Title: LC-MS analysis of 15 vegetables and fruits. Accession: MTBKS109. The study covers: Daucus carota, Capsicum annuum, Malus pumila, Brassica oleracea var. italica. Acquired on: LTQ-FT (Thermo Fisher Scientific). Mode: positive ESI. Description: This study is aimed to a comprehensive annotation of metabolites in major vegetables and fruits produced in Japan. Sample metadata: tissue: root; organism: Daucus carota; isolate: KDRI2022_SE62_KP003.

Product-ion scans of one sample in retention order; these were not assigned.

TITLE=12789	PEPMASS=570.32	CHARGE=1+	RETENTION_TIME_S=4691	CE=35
Product m/z    INTENSITY %
-----------------------------
290.28         2
308.12         2
338.31         21
366.25         46
423.30         100
441.18         50
495.29         6
523.71         2
551.46         2
552.23         7
553.19         3

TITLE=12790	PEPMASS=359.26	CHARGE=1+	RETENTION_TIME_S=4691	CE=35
Product m/z    INTENSITY %
-----------------------------
120.71         2
197.23         5
219.04         4
225.25         2
243.28         2
247.24         3
251.10         13
265.24         10
269.06         7
270.97         2
277.07         2
278.12         33
285.29         4
300.30         6
322.58         2
323.30         9
341.21         100
350.54         10

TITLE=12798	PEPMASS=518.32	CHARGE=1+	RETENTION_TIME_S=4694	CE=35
Product m/z    INTENSITY %
-----------------------------
183.96         32
500.36         100

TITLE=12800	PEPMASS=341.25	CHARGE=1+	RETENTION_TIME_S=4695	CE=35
Product m/z    INTENSITY %
-----------------------------
307.26         4
325.21         100

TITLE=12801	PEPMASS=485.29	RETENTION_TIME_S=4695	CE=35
Product m/z    INTENSITY %
-----------------------------
255.17         21
284.35         31
289.52         21
291.35         25
311.26         18
317.31         20
323.51         19
369.32         23
389.24         35
416.10         81
423.07         31
427.53         46
436.32         18
439.19         18
441.57         22
453.69         24
467.25         100
476.09         45

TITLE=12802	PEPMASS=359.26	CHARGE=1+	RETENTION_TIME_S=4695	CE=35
Product m/z    INTENSITY %
-----------------------------
227.00         3
228.05         4
247.14         3
251.29         13
265.28         3
271.03         9
278.31         10
295.63         2
313.26         3
314.37         3
315.44         2
323.00         5
341.26         100
350.15         3

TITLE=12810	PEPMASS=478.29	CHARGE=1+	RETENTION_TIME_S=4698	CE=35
Product m/z    INTENSITY %
-----------------------------
337.31         100
460.26         5

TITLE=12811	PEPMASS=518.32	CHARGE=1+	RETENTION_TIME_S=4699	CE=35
Product m/z    INTENSITY %
-----------------------------
184.05         37
500.43         100

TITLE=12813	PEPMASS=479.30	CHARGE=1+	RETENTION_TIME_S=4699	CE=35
Product m/z    INTENSITY %
-----------------------------
337.39         19
338.30         100
461.10         8

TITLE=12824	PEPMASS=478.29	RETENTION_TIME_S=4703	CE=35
Product m/z    INTENSITY %
-----------------------------
337.27         100
460.22         4

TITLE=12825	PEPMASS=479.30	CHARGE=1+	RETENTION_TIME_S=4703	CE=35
Product m/z    INTENSITY %
-----------------------------
337.23         48
338.27         100
461.25         5

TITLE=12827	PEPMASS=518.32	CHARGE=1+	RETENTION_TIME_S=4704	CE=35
Product m/z    INTENSITY %
-----------------------------
184.03         35
500.35         100

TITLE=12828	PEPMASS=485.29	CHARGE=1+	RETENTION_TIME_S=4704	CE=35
Product m/z    INTENSITY %
-----------------------------
221.20         34
225.11         28
231.35         26
263.16         20
271.19         34
341.42         33
351.27         24
409.07         23
411.33         32
423.53         31
426.68         22
427.30         29
441.41         24
449.39         77
456.88         21
466.44         26
467.43         100
468.45         31

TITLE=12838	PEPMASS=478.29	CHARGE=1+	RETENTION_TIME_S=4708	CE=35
Product m/z    INTENSITY %
-----------------------------
337.25         100
460.24         4

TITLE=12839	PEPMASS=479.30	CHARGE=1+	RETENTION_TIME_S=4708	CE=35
Product m/z    INTENSITY %
-----------------------------
337.27         50
338.25         100
460.31         3
461.30         4

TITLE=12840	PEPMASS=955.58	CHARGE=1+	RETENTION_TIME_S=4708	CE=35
Product m/z    INTENSITY %
-----------------------------
302.11         4
329.26         5
337.33         69
417.31         2
460.31         9
475.52         4
478.18         100
557.62         3
602.43         3
691.19         4
763.24         5
788.95         4
808.35         2
856.78         10

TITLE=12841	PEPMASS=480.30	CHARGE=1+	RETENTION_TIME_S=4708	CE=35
Product m/z    INTENSITY %
-----------------------------
337.28         30
338.27         60
339.30         100
462.26         7

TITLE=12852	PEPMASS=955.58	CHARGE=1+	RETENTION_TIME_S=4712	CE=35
Product m/z    INTENSITY %
-----------------------------
337.26         43
460.15         6
478.07         100
618.92         3
912.23         3

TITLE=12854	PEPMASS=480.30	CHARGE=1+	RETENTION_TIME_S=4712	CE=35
Product m/z    INTENSITY %
-----------------------------
337.31         34
338.26         79
339.27         100
461.14         3
462.27         7

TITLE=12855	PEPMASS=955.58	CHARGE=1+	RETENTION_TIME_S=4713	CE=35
Product m/z    INTENSITY %
-----------------------------
306.11         3
337.22         94
338.27         39
478.17         100
479.15         55
575.25         2
664.65         3
880.55         3
895.11         5
924.25         5
937.88         7
938.48         10

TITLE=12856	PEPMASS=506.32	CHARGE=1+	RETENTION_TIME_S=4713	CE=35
Product m/z    INTENSITY %
-----------------------------
184.01         35
478.20         2
479.16         3
488.31         100

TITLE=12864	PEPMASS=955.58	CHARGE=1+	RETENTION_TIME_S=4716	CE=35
Product m/z    INTENSITY %
-----------------------------
337.29         67
478.11         100

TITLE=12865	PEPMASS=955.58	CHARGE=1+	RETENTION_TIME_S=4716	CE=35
Product m/z    INTENSITY %
-----------------------------
337.31         57
338.34         15
478.15         100
479.20         24
564.32         5
818.19         5

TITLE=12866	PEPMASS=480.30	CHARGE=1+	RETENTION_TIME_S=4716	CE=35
Product m/z    INTENSITY %
-----------------------------
337.31         31
338.28         62
339.26         100
461.21         2
462.21         6

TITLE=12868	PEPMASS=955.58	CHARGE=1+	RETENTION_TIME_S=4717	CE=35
Product m/z    INTENSITY %
-----------------------------
337.38         10
338.29         74
339.30         6
455.50         8
461.39         3
473.35         7
478.38         100
479.52         52
480.55         8
500.43         9
531.55         6
638.73         3
753.66         11
884.33         6
918.69         15
939.44         9

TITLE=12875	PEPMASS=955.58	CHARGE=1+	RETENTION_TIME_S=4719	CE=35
Product m/z    INTENSITY %
-----------------------------
337.35         46
338.41         33
452.15         3
478.11         100
479.22         77
818.30         5
882.82         4
891.44         4
925.47         2
926.67         5
936.48         7

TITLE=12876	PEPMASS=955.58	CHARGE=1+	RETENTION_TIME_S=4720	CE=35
Product m/z    INTENSITY %
-----------------------------
307.41         9
337.23         49
337.98         10
338.84         14
339.48         10
351.11         10
367.40         10
478.09         100
479.24         56
480.15         20
527.17         12
599.47         6
605.52         13
639.31         11
699.27         12
818.26         7
819.28         10
923.62         5

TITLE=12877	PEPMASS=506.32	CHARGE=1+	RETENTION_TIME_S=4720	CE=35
Product m/z    INTENSITY %
-----------------------------
184.03         35
471.47         2
478.06         2
488.31         100

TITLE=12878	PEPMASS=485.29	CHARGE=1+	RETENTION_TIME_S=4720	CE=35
Product m/z    INTENSITY %
-----------------------------
297.11         29
313.10         14
325.41         8
382.22         5
411.34         8
413.46         8
420.68         9
423.44         8
425.33         15
436.20         7
439.33         17
443.96         9
449.33         17
455.79         6
466.89         100
468.21         5
471.13         12
476.40         8

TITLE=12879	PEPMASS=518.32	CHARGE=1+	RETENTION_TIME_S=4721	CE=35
Product m/z    INTENSITY %
-----------------------------
183.96         25
185.04         4
501.27         100

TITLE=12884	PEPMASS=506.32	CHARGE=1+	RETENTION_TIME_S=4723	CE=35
Product m/z    INTENSITY %
-----------------------------
184.01         34
472.18         2
478.11         3
488.35         100

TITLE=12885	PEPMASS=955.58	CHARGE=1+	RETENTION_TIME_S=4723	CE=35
Product m/z    INTENSITY %
-----------------------------
300.11         4
337.57         22
338.44         29
339.43         42
368.87         5
419.16         8
478.20         33
479.18         100
480.02         21
601.48         5
794.51         7
809.25         2
883.40         6
927.11         18
940.10         13

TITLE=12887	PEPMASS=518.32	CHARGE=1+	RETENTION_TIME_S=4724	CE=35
Product m/z    INTENSITY %
-----------------------------
184.04         30
185.04         9
500.33         14
501.34         100

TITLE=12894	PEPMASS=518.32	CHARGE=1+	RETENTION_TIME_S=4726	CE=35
Product m/z    INTENSITY %
-----------------------------
184.06         33
500.34         100

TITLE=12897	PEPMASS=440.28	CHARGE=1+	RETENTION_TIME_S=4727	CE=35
Product m/z    INTENSITY %
-----------------------------
254.02         2
299.21         63
299.82         2
350.46         2
379.20         4
382.14         2
422.15         100
423.32         5

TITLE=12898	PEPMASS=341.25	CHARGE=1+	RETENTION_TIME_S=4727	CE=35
Product m/z    INTENSITY %
-----------------------------
247.18         2
307.21         3
325.21         100

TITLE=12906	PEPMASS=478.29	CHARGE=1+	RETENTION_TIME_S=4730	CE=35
Product m/z    INTENSITY %
-----------------------------
337.24         100
460.12         4

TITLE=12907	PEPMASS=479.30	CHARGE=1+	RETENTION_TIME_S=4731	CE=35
Product m/z    INTENSITY %
-----------------------------
337.28         67
338.26         100
460.24         3
461.28         5

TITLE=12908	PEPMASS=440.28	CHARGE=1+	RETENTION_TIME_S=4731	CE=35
Product m/z    INTENSITY %
-----------------------------
197.10         3
268.53         2
275.28         2
299.35         64
322.21         2
378.95         3
422.11         100
423.10         4

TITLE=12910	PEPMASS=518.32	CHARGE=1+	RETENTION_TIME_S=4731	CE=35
Product m/z    INTENSITY %
-----------------------------
184.06         26
500.35         100

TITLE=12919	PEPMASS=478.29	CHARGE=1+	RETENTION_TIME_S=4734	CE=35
Product m/z    INTENSITY %
-----------------------------
337.27         100
460.19         4

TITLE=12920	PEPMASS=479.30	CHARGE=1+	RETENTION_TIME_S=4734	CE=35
Product m/z    INTENSITY %
-----------------------------
337.27         52
338.33         100
460.17         2
461.25         5

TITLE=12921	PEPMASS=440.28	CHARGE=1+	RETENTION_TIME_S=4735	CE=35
Product m/z    INTENSITY %
-----------------------------
299.27         78
378.98         6
422.26         100

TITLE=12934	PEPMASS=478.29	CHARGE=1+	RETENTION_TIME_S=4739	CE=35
Product m/z    INTENSITY %
-----------------------------
337.24         100
460.27         4

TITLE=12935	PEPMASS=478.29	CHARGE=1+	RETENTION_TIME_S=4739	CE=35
Product m/z    INTENSITY %
-----------------------------
337.29         38
338.26         100
461.15         6

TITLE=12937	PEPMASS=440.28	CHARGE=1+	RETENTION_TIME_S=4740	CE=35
Product m/z    INTENSITY %
-----------------------------
293.25         2
299.24         6
300.20         60
367.09         3
379.97         5
383.20         4
395.18         2
423.09         100
424.16         3

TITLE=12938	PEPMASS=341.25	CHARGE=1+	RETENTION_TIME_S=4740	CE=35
Product m/z    INTENSITY %
-----------------------------
307.19         3
325.18         100

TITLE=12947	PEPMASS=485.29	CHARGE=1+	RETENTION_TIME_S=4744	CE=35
Product m/z    INTENSITY %
-----------------------------
209.18         29
281.01         24
293.13         50
311.16         40
351.30         37
353.26         58
371.17         31
377.56         53
405.35         31
429.10         31
437.54         28
441.26         37
442.97         49
443.84         26
461.90         71
467.22         100
468.24         53
481.52         26

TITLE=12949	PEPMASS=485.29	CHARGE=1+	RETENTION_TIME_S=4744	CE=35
Product m/z    INTENSITY %
-----------------------------
140.88         29
263.88         57
283.23         49
314.42         33
325.10         34
340.42         29
365.18         37
401.69         52
409.07         57
436.91         35
439.34         35
440.23         36
441.25         32
450.37         40
454.92         43
462.65         46
468.20         100
469.93         28

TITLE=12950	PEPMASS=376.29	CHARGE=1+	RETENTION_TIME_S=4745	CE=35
Product m/z    INTENSITY %
-----------------------------
112.97         10
153.69         13
154.85         17
168.97         10
191.97         19
238.80         18
267.11         10
306.32         10
313.17         11
326.97         22
332.19         10
340.45         29
341.36         46
345.00         18
348.14         11
358.27         58
359.06         100
361.06         15

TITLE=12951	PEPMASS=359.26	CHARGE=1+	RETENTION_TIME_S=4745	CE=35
Product m/z    INTENSITY %
-----------------------------
196.90         3
217.38         2
227.25         3
245.23         2
247.36         2
251.20         13
265.19         8
270.96         5
277.96         3
285.13         4
287.15         3
301.07         3
315.49         3
323.28         8
331.26         5
340.60         14
341.31         100

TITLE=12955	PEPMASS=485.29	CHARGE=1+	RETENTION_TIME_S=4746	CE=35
Product m/z    INTENSITY %
-----------------------------
181.02         29
226.99         21
250.84         23
264.96         28
283.14         25
289.22         26
299.31         30
325.01         23
327.10         26
395.55         21
411.38         25
422.51         20
424.82         18
427.31         38
449.30         55
450.38         35
466.87         100
468.47         22

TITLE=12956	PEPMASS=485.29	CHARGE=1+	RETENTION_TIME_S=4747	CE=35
Product m/z    INTENSITY %
-----------------------------
261.42         31
267.23         58
270.11         25
283.09         35
305.99         38
337.38         38
338.86         30
341.38         41
355.29         40
362.21         30
399.24         40
423.30         43
426.16         36
437.60         45
440.12         49
456.46         40
468.14         100
469.00         86

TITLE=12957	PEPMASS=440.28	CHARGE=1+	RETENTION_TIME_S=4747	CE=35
Product m/z    INTENSITY %
-----------------------------
273.91         2
281.07         3
295.16         4
299.16         5
300.29         45
311.18         5
367.69         8
379.23         3
380.16         3
381.64         5
383.34         4
397.94         2
414.25         3
423.21         100

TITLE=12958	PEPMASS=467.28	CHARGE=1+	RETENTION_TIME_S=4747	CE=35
Product m/z    INTENSITY %
-----------------------------
143.95         10
250.89         12
308.94         11
329.26         12
337.17         13
342.11         11
349.18         10
352.96         12
369.02         10
383.35         14
407.19         19
409.32         27
411.21         15
414.27         18
421.76         38
449.19         100
450.07         22
452.14         10

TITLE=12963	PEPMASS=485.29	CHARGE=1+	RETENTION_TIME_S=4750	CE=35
Product m/z    INTENSITY %
-----------------------------
181.19         25
202.87         27
317.93         23
326.16         26
345.27         24
349.23         40
422.55         36
423.15         22
431.69         21
436.19         20
437.21         31
440.00         35
443.88         28
444.97         40
450.42         42
456.66         29
467.90         100
468.51         24

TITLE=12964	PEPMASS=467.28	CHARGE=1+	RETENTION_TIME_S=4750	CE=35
Product m/z    INTENSITY %
-----------------------------
168.98         10
223.10         13
247.16         12
263.09         9
293.03         16
295.28         13
297.33         8
319.28         7
327.28         18
333.24         10
382.46         9
403.20         7
407.55         18
409.22         31
431.42         20
449.20         100
450.16         11
457.78         23

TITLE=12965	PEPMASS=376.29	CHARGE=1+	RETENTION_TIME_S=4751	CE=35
Product m/z    INTENSITY %
-----------------------------
168.87         31
203.16         25
209.13         20
215.02         23
250.01         26
251.42         15
281.37         23
286.08         34
319.40         27
327.15         27
330.28         21
331.83         42
341.02         42
346.38         21
348.20         18
357.98         33
359.01         100
367.44         17

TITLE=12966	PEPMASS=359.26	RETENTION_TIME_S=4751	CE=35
Product m/z    INTENSITY %
-----------------------------
120.91         2
135.08         4
149.01         3
211.17         3
220.16         3
247.24         3
251.22         21
255.39         2
265.17         15
271.12         4
278.13         2
285.19         3
323.23         11
339.37         2
340.18         2
341.26         100
342.44         4
349.65         2

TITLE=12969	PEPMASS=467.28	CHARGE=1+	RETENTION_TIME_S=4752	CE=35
Product m/z    INTENSITY %
-----------------------------
218.32         5
279.34         5
309.40         9
318.90         8
321.08         9
379.60         5
392.07         8
393.36         13
407.31         14
409.35         14
421.31         13
423.33         11
424.07         5
431.14         17
449.15         100
449.78         5
450.43         5
467.32         13
